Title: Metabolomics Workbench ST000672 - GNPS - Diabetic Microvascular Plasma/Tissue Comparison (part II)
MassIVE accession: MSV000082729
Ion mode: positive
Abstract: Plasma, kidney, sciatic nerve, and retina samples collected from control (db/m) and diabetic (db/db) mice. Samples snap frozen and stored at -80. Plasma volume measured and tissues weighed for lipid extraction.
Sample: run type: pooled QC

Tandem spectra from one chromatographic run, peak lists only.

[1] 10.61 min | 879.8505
576.503 11
577.512 38
578.519 76
579.524 100
580.528 90
581.538 19
582.541 15
603.530 6
604.536 35
605.539 76
606.544 76
608.560 3
862.776 8
876.997 3

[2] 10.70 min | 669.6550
135.116 2
147.117 2
148.121 2
149.129 2
161.132 3
162.136 3
243.208 2
244.212 2
260.244 2
288.277 2
369.351 28
370.355 87
371.358 100
372.362 47

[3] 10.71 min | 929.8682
580.538 29
600.505 24
602.520 25
604.537 22
605.548 41
606.553 86
627.534 44
628.537 97
629.549 48
630.552 100
631.566 24
632.569 49
656.567 45
912.807 93

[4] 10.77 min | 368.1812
88.114 31
102.129 100

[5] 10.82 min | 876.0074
263.234 3
574.508 3
575.500 45
576.505 88
577.520 37
578.519 86
593.551 4
601.516 46
602.517 100
603.533 7
604.534 11
788.607 6
840.758 4
858.765 21

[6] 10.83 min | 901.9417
599.507 5
600.501 8
601.518 38
602.519 100
602.617 9
603.531 31
604.537 57
627.535 7
628.542 4
866.768 4
883.758 5
883.779 7
884.767 21
884.803 8

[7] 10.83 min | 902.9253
265.253 2
549.489 2
575.504 1
577.515 6
601.516 23
602.519 3
603.533 100
604.541 2
605.549 22
629.547 8
657.577 1
885.790 8

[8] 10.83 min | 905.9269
575.503 7
576.507 12
577.518 6
578.522 11
603.533 64
604.537 89
605.548 71
606.551 100
607.567 25
608.567 41
631.565 11
632.569 23
888.811 14
902.943 5

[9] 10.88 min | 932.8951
575.497 5
577.512 8
602.521 13
603.531 70
604.534 7
605.544 21
630.550 9
631.562 40
632.567 24
633.578 100
634.584 15
635.589 32
659.594 17
915.829 13

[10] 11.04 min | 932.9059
263.238 3
265.254 2
575.504 44
577.519 13
603.534 77
605.550 30
607.566 3
631.566 53
633.581 100
635.597 56
659.597 52
661.613 8
915.838 9
929.879 4

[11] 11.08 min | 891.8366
370.354 3
589.547 4
590.552 4
591.566 16
592.566 34
594.587 3
604.533 9
606.545 4
617.587 7
618.544 3
618.587 10
853.843 5
874.833 5
891.826 100

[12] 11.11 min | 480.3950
88.114 100
89.117 31
90.120 3
339.287 11
372.961 6
397.163 1
480.393 90

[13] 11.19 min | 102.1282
53.006 1
57.073 2
58.068 14
59.901 1
60.048 39
60.085 41
61.070 1
72.082 3
74.099 10
102.130 100

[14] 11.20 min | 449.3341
59.064 83
88.115 11
102.126 4
350.338 11
449.336 100

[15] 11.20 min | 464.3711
74.098 75
88.114 27
102.128 12
149.025 3
341.021 2
343.015 11
343.036 7
363.198 5
431.075 8
431.088 5
447.102 8
447.130 5
464.374 100

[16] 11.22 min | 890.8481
575.511 11
577.517 2
579.544 3
589.556 21
591.566 81
593.587 64
603.535 16
605.528 2
605.550 4
617.582 61
619.604 11
645.614 10
873.824 16
890.844 100

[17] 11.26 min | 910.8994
524.474 6
551.504 8
552.506 19
553.510 17
580.537 14
581.540 14
607.564 24
608.568 91
609.571 100
635.593 11
636.597 43
637.601 57
664.632 6
665.632 8

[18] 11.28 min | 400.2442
74.100 2
88.114 100
102.128 4
121.064 3
147.086 3
165.089 7
271.155 21
311.299 1
339.962 1
339.977 3
383.165 2
383.278 14

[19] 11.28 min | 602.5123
81.085 1
88.114 36
102.130 3
212.112 1
416.258 1
455.343 2
525.216 2
602.517 100

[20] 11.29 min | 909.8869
496.443 2
523.468 7
524.471 8
551.503 8
552.504 15
579.538 7
580.536 14
607.565 47
608.568 100
635.596 18
636.598 48
664.628 7
692.663 5
836.811 3

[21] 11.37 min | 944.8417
88.113 1
369.351 5
577.506 1
601.528 1
604.528 1
623.579 7
645.551 2
645.615 12
647.575 26
649.594 2
671.632 5
673.660 1
927.865 4
944.842 100

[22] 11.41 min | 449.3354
59.063 69
88.113 3
102.126 1
102.134 1
156.070 1
244.905 2
344.890 1
354.936 1
362.192 1
389.035 5
391.218 1
419.307 1
449.340 100

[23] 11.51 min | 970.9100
369.353 5
601.518 15
671.629 100
673.649 71
697.647 9
953.892 28

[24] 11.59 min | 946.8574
367.331 1
369.352 6
565.491 1
577.506 1
605.553 1
623.560 1
623.578 2
647.575 34
647.637 5
649.587 77
673.645 4
929.806 1
929.868 2
946.857 100

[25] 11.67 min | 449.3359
59.063 47
88.111 4
102.130 2
142.079 1
328.951 3
328.992 1
337.161 2
366.235 2
369.284 1
389.013 2
449.338 100

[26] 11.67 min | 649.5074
88.114 17
133.082 1
369.359 3
562.399 100
621.485 2
631.536 2
632.413 2
649.513 15

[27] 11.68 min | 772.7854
97.102 3
111.118 3
125.131 4
153.165 2
184.073 11
279.230 5
298.269 2
475.522 46
492.550 7
531.515 2
571.614 7
643.639 5
755.760 100
772.787 99

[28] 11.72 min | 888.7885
184.073 3
575.500 3
589.515 18
591.529 8
591.602 5
591.623 3
601.518 8
603.530 5
615.599 9
787.598 11
806.554 11
828.556 2
871.739 3
888.786 100

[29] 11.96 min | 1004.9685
577.518 19
591.533 9
605.548 64
619.564 6
633.578 11
647.591 9
661.613 8
675.626 11
689.641 4
703.657 71
705.671 100
717.671 8
731.686 29
881.877 10

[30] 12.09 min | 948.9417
369.349 2
563.519 2
563.547 1
577.517 18
601.522 2
603.530 2
605.545 3
647.612 3
647.637 7
649.647 77
651.615 3
675.662 100
677.668 4
931.901 15
